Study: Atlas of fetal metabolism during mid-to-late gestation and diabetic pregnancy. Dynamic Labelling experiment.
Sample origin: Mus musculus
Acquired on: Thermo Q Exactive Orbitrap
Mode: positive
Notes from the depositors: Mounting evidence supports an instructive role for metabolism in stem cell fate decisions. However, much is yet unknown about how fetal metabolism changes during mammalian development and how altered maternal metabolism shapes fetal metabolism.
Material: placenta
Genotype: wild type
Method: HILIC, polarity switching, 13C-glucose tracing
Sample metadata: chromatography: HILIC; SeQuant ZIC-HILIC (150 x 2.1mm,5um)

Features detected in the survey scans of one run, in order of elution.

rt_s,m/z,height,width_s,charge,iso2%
775,215.0936,3.1e4,36,-,-
775,289.0521,1.7e4,20,-,-
775,363.0451,1.4e4,30,-,-
775,207.0915,1.3e4,20,-,-
775,710.0731,1.1e4,33,-,-
775,273.0673,9.6e3,23,-,-
775,229.0732,9.1e3,23,-,-
775,307.0498,9.0e3,23,-,-
775,212.0747,8.3e3,33,-,-
775,187.0662,7.4e3,13,-,-
775,285.0682,7.1e3,23,-,-
775,505.1183,7.0e3,26,-,-
775,424.1444,6.8e3,26,-,-
775,389.0108,6.2e3,20,-,-
775,191.0670,6.0e3,23,-,-
775,163.0385,6.0e3,226,-,-
775,313.0136,5.5e3,26,-,-
775,94.0653,5.2e3,771,-,-
775,481.0139,5.0e3,26,-,-
775,115.0502,5.0e3,200,-,-
775,225.0896,4.9e3,20,-,-
775,501.1024,4.7e3,23,-,-
775,460.1204,4.4e3,13,-,-
775,236.0802,4.0e3,50,-,-
775,130.0650,3.5e3,30,-,-
775,445.1181,3.4e3,20,-,-
775,294.2051,3.0e3,30,-,-
778,185.0681,8.3e4,20,-,-
778,148.1094,7.1e4,23,-,-
778,212.0838,6.1e4,36,-,-
778,212.0861,4.6e4,33,-,-
778,402.1629,4.1e4,23,1,-
778,102.0915,3.9e4,1034,-,-
778,315.1991,3.5e4,16,-,-
778,311.0339,2.9e4,23,-,-
778,293.2170,2.7e4,13,-,-
778,479.1210,2.2e4,20,-,-
778,423.1807,2.1e4,20,-,-
778,417.1207,1.9e4,20,-,-
778,375.1366,1.9e4,13,-,-
